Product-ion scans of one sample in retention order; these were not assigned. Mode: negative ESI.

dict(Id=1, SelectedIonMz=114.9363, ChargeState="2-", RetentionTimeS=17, ms2=[(51.663, 1), (53.797, 1), (54.837, 1), (59.013, 1), (65.092, 1), (71.013, 3), (71.050, 3), (75.496, 1), (96.933, 1), (97.931, 14), (103.619, 1), (107.192, 1), (114.934, 60), (114.936, 100), (117.198, 1)])

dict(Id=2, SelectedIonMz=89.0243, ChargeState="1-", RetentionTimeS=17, ms2=[(50.823, 5), (53.908, 4), (72.806, 6), (76.562, 5), (81.848, 5), (89.024, 100)])

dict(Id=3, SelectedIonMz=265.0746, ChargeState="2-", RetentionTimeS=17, ms2=[(52.228, 4), (59.013, 100), (66.869, 4), (67.839, 4), (68.546, 4), (75.118, 4), (78.148, 4), (78.375, 4), (85.642, 4), (96.960, 52), (114.937, 4), (136.409, 4), (138.342, 4), (161.562, 5), (178.830, 4), (185.932, 5), (209.141, 5), (230.558, 5)])

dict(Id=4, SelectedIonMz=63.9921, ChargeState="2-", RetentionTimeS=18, ms2=[(63.962, 6), (63.992, 100)])

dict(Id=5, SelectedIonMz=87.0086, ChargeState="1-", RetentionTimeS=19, ms2=[(50.926, 21), (58.997, 15), (87.009, 100)])

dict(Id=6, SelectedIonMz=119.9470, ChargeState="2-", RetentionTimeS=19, ms2=[(61.988, 100), (79.957, 7), (119.947, 2)])

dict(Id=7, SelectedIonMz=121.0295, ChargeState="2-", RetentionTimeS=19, ms2=[(66.796, 1), (71.218, 1), (72.079, 1), (73.930, 1), (76.328, 1), (91.634, 2), (121.030, 100), (127.149, 1), (127.403, 1), (139.904, 1)])

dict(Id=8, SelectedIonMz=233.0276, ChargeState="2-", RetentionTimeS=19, ms2=[(58.273, 1), (60.704, 1), (62.270, 1), (71.765, 1), (73.643, 1), (87.910, 2), (88.270, 1), (92.720, 2), (107.605, 1), (108.022, 8), (123.155, 2), (127.054, 1), (141.002, 10), (149.791, 2), (164.303, 2), (195.896, 1), (226.888, 2), (233.028, 100)])

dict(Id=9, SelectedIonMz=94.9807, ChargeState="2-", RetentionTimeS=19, ms2=[(51.388, 1), (51.774, 1), (53.040, 1), (53.904, 1), (56.459, 1), (56.967, 1), (60.960, 1), (65.539, 1), (67.030, 1), (76.970, 18), (79.957, 21), (85.140, 1), (91.633, 2), (94.981, 100)])

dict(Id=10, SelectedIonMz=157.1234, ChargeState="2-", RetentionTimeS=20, ms2=[(50.416, 3), (66.673, 3), (66.920, 3), (74.364, 3), (75.946, 3), (77.569, 3), (107.088, 3), (107.845, 3), (113.061, 3), (157.124, 100), (169.641, 4)])

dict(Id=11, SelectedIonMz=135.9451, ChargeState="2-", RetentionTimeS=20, ms2=[(80.965, 76), (86.128, 6), (88.830, 7), (105.961, 28), (109.942, 90), (135.945, 100)])

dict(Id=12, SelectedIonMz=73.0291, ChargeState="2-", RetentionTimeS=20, ms2=[(62.861, 7), (66.328, 7), (71.450, 8), (73.029, 100), (74.605, 7), (84.167, 8), (85.505, 7)])

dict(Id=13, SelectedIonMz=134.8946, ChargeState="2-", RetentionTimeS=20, ms2=[(50.621, 2), (51.611, 3), (55.396, 3), (56.449, 2), (57.802, 3), (58.111, 3), (60.352, 3), (71.651, 3), (77.389, 3), (83.183, 3), (92.664, 3), (110.405, 4), (121.204, 3), (127.430, 3), (134.895, 100), (144.769, 3), (144.835, 3)])

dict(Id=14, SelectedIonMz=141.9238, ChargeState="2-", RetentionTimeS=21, ms2=[(60.017, 3), (62.032, 2), (62.643, 2), (67.335, 2), (69.939, 2), (87.260, 2), (89.317, 3), (89.863, 2), (93.399, 2), (95.021, 2), (99.926, 100), (100.282, 2), (105.962, 2), (109.934, 77), (116.746, 2), (141.924, 30), (162.471, 2)])

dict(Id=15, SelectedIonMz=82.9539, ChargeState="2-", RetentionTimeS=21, ms2=[(50.735, 1), (56.101, 1), (59.028, 1), (60.986, 1), (61.347, 1), (63.506, 1), (66.959, 4), (71.794, 1), (82.954, 100), (94.406, 1), (98.657, 1)])

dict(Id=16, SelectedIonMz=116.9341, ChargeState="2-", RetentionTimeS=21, ms2=[(99.926, 100)])

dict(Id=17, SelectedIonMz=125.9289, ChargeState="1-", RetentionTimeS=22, ms2=[(64.047, 2), (65.023, 2), (119.117, 3), (125.929, 100)])

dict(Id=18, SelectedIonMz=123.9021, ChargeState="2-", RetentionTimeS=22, ms2=[(54.037, 1), (54.484, 1), (56.586, 1), (62.409, 1), (64.169, 1), (70.378, 1), (76.130, 1), (82.906, 1), (85.648, 1), (91.634, 1), (98.978, 1), (115.302, 1), (123.902, 100), (129.567, 1)])

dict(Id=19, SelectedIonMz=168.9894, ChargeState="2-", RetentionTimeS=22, ms2=[(58.548, 7), (59.549, 8), (61.439, 9), (71.144, 9), (101.564, 10), (104.321, 9), (113.533, 9), (128.230, 9), (133.627, 12), (164.905, 9), (168.990, 100), (180.420, 10), (182.869, 9), (184.067, 9)])

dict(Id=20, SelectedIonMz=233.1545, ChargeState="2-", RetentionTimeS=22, ms2=[(62.621, 2), (65.906, 2), (66.585, 2), (70.036, 2), (79.961, 2), (90.970, 2), (91.633, 2), (98.829, 2), (102.167, 3), (135.932, 2), (141.001, 3), (160.499, 3), (169.109, 3), (180.045, 2), (186.584, 2), (218.080, 3), (221.839, 3), (233.155, 100)])

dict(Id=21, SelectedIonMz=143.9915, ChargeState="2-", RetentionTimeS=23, ms2=[(50.140, 7), (53.708, 7), (57.115, 8), (60.082, 8), (61.988, 100), (64.214, 9), (65.103, 7), (85.750, 9), (117.467, 9), (127.336, 10), (141.999, 9)])

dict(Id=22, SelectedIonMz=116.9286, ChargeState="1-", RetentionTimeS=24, ms2=[(99.926, 11), (116.929, 100)])

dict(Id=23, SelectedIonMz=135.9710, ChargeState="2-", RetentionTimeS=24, ms2=[(79.431, 1), (80.965, 5), (84.786, 1), (91.633, 1), (105.961, 2), (109.942, 7), (121.061, 1), (133.125, 1), (135.971, 100)])

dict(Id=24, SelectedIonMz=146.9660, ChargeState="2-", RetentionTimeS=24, ms2=[(61.988, 100)])

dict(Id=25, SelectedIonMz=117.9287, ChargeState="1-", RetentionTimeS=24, ms2=[(100.926, 10), (117.929, 100)])

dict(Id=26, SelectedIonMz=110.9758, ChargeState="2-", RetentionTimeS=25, ms2=[(59.927, 1), (68.665, 1), (70.190, 1), (72.506, 1), (73.289, 1), (79.957, 9), (88.507, 1), (91.632, 1), (95.952, 1), (95.989, 1), (100.345, 1), (102.772, 1), (110.976, 100)])

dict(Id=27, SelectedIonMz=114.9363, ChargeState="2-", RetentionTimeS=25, ms2=[(54.725, 1), (54.909, 1), (57.151, 1), (59.307, 1), (63.793, 1), (71.013, 1), (71.050, 3), (97.931, 8), (114.934, 32), (114.936, 100), (119.889, 1), (121.185, 1), (130.340, 1)])

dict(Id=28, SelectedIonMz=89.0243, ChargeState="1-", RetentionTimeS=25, ms2=[(65.068, 8), (66.962, 7), (73.089, 7), (89.024, 100)])

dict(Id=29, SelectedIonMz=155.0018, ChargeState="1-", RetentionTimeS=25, ms2=[(54.956, 89), (59.013, 94), (74.067, 100), (87.107, 90)])

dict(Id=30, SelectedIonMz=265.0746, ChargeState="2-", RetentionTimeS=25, ms2=[(57.755, 11), (59.013, 100), (59.749, 10), (78.491, 10), (79.052, 10), (96.052, 10), (96.960, 51), (97.326, 10), (98.960, 11), (117.243, 14), (136.546, 12), (157.745, 13), (183.286, 14), (190.254, 14), (195.986, 13), (198.523, 12), (212.095, 12), (220.561, 15)])

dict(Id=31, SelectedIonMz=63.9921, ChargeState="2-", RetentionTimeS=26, ms2=[(54.333, 1), (63.992, 100)])

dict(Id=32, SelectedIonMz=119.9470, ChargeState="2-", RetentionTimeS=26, ms2=[(52.484, 2), (57.179, 2), (61.988, 100), (62.095, 2), (69.511, 2), (69.886, 2), (72.403, 2), (74.506, 3), (78.998, 2), (79.123, 2), (79.616, 2), (79.957, 6), (113.877, 3), (119.947, 5), (126.344, 3)])

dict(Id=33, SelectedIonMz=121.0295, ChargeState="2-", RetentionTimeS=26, ms2=[(52.993, 1), (53.943, 1), (54.241, 1), (57.101, 1), (58.714, 1), (60.427, 1), (60.477, 1), (61.326, 1), (62.635, 1), (62.659, 2), (63.227, 1), (65.258, 1), (70.470, 2), (76.836, 1), (121.030, 100), (137.941, 1)])

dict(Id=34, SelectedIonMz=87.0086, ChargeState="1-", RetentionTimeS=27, ms2=[(54.462, 15), (59.072, 19), (63.970, 16), (79.700, 17), (82.629, 20), (83.311, 19), (87.009, 100)])

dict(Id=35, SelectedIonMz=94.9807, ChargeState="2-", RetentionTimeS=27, ms2=[(51.292, 1), (54.462, 1), (55.187, 2), (72.024, 1), (76.970, 9), (79.957, 24), (83.513, 2), (94.981, 100), (101.397, 2), (104.234, 2), (111.768, 1)])

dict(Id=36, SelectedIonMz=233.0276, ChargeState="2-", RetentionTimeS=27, ms2=[(92.303, 3), (95.567, 3), (96.773, 3), (98.817, 3), (99.556, 3), (103.082, 3), (108.022, 7), (121.328, 3), (123.484, 3), (131.311, 3), (134.078, 3), (141.002, 6), (141.967, 3), (165.494, 3), (165.604, 3), (173.346, 3), (178.944, 3), (233.028, 100)])

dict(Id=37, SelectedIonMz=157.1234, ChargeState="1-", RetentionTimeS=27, ms2=[(53.341, 5), (87.508, 8), (101.597, 6), (123.527, 7), (157.123, 100)])

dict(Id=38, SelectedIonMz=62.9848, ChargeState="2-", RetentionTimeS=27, ms2=[(62.985, 100), (72.110, 1)])

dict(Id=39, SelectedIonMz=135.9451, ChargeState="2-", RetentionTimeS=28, ms2=[(80.965, 56), (86.176, 5), (105.961, 16), (109.942, 74), (135.945, 100)])

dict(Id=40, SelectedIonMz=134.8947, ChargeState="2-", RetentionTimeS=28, ms2=[(51.918, 3), (54.882, 3), (57.482, 3), (60.333, 3), (61.126, 3), (63.352, 3), (64.513, 3), (65.856, 3), (67.382, 3), (73.250, 3), (100.647, 3), (121.256, 3), (128.739, 3), (134.895, 100)])

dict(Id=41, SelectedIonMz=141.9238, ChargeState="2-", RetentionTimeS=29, ms2=[(50.688, 2), (54.606, 3), (60.017, 4), (62.996, 3), (65.953, 3), (85.642, 4), (99.926, 100), (100.338, 3), (100.817, 3), (101.290, 2), (105.849, 3), (109.934, 62), (116.239, 3), (128.810, 3), (141.924, 25), (149.650, 3), (149.821, 3), (162.976, 3)])

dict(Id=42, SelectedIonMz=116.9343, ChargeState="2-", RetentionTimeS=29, ms2=[(99.926, 100)])

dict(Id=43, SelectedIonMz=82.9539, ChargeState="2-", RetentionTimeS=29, ms2=[(52.468, 1), (53.088, 1), (55.131, 1), (62.007, 1), (64.332, 1), (66.959, 2), (67.501, 1), (77.787, 1), (82.954, 100), (84.502, 1), (95.014, 1), (102.875, 1)])

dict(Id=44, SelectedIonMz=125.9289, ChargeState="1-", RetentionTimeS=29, ms2=[(51.105, 2), (61.758, 2), (63.294, 2), (65.130, 2), (69.860, 2), (71.009, 2), (73.497, 2), (75.595, 2), (80.217, 2), (83.323, 3), (84.861, 3), (91.633, 5), (93.576, 3), (100.255, 3), (114.615, 3), (116.291, 3), (123.341, 3), (125.929, 100)])

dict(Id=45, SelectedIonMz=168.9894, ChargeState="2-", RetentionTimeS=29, ms2=[(52.194, 9), (53.203, 9), (54.502, 9), (73.513, 10), (75.673, 9), (81.940, 9), (83.030, 10), (90.518, 9), (90.730, 9), (91.634, 13), (98.578, 10), (112.130, 9), (119.041, 10), (140.848, 11), (152.771, 10), (165.529, 12), (166.534, 11), (168.990, 100)])

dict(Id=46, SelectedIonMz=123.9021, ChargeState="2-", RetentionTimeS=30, ms2=[(54.701, 2), (56.559, 2), (59.702, 2), (65.253, 2), (65.930, 2), (66.301, 2), (71.324, 2), (87.356, 2), (89.325, 2), (90.931, 2), (91.633, 8), (92.289, 2), (95.740, 2), (100.886, 2), (102.788, 2), (107.599, 2), (123.902, 100), (131.331, 2)])

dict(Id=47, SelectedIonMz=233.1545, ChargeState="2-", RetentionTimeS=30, ms2=[(66.831, 2), (67.800, 2), (103.469, 3), (108.022, 4), (122.526, 2), (128.143, 2), (141.002, 4), (148.035, 2), (155.989, 2), (233.155, 100)])

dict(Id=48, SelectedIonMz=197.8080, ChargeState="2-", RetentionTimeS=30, ms2=[(52.639, 36), (55.498, 38), (60.831, 34), (71.215, 41), (71.825, 36), (76.577, 45), (81.783, 45), (85.166, 39), (107.478, 37), (108.906, 39), (120.795, 41), (121.395, 41), (162.840, 100), (168.864, 45), (177.352, 44), (197.808, 85), (214.843, 48), (216.026, 45)])

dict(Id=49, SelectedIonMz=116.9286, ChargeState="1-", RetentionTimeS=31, ms2=[(99.926, 11), (116.929, 100)])

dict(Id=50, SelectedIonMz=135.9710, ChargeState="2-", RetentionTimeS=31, ms2=[(74.107, 1), (80.266, 1), (80.965, 6), (81.412, 1), (84.775, 1), (91.451, 1), (91.634, 1), (98.467, 1), (104.141, 1), (104.984, 1), (105.961, 1), (107.131, 1), (107.545, 1), (109.942, 7), (123.092, 1), (123.396, 1), (135.971, 100), (145.876, 1)])

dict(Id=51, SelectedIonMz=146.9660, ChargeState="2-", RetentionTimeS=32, ms2=[(61.988, 100), (146.966, 3)])

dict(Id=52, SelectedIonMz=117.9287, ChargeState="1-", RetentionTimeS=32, ms2=[(80.014, 1), (100.926, 9), (117.929, 100)])

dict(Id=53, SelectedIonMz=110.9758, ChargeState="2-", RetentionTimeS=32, ms2=[(56.279, 1), (58.286, 1), (67.808, 1), (69.083, 1), (75.585, 1), (75.614, 1), (79.957, 7), (80.965, 1), (81.687, 1), (87.590, 1), (95.935, 1), (95.952, 1), (103.723, 1), (110.976, 100)])

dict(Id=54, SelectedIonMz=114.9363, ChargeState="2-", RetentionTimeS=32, ms2=[(50.367, 1), (67.120, 1), (70.461, 1), (71.013, 1), (71.050, 1), (83.719, 1), (84.132, 1), (90.846, 1), (96.282, 1), (97.931, 7), (103.559, 1), (108.747, 1), (114.937, 100), (129.225, 1)])

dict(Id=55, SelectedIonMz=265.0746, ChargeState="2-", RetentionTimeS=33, ms2=[(50.397, 9), (59.013, 100), (64.145, 10), (65.219, 12), (67.891, 10), (70.385, 14), (75.513, 10), (75.659, 9), (85.029, 13), (89.600, 12), (96.960, 60), (98.149, 10), (103.152, 10), (114.411, 11), (142.417, 13), (175.835, 12), (237.888, 12), (259.238, 12)])

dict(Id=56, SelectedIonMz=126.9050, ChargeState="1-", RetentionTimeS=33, ms2=[(50.971, 2), (86.965, 3), (93.046, 3), (126.905, 100)])

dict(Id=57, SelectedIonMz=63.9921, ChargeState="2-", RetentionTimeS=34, ms2=[(63.962, 3), (63.992, 100)])

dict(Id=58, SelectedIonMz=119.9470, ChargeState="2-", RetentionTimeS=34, ms2=[(54.229, 2), (55.249, 2), (59.606, 2), (60.159, 2), (60.877, 2), (61.988, 100), (66.375, 2), (66.527, 2), (70.666, 3), (71.096, 2), (76.552, 2), (79.957, 6), (80.065, 2), (83.043, 2), (91.633, 3), (119.947, 4)])

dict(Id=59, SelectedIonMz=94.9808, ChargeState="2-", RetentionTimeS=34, ms2=[(54.913, 1), (58.964, 1), (76.970, 8), (79.957, 21), (87.171, 1), (94.981, 100), (104.905, 1), (107.526, 1)])

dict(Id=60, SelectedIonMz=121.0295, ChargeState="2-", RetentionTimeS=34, ms2=[(51.696, 2), (55.777, 2), (60.584, 2), (72.661, 2), (76.435, 2), (91.735, 2), (95.347, 2), (98.906, 3), (101.489, 2), (101.960, 2), (121.030, 100), (132.759, 2)])

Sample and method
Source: Mus musculus
MS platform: Thermo Exactive Plus Orbitrap
Study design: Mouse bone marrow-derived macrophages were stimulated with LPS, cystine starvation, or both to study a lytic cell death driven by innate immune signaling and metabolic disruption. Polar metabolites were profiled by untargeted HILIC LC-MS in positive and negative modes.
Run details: genotype: wild type; time: 9 h; material: bone marrow-derived macrophages; method: HILIC, negative mode; treatment: LPS
Dataset: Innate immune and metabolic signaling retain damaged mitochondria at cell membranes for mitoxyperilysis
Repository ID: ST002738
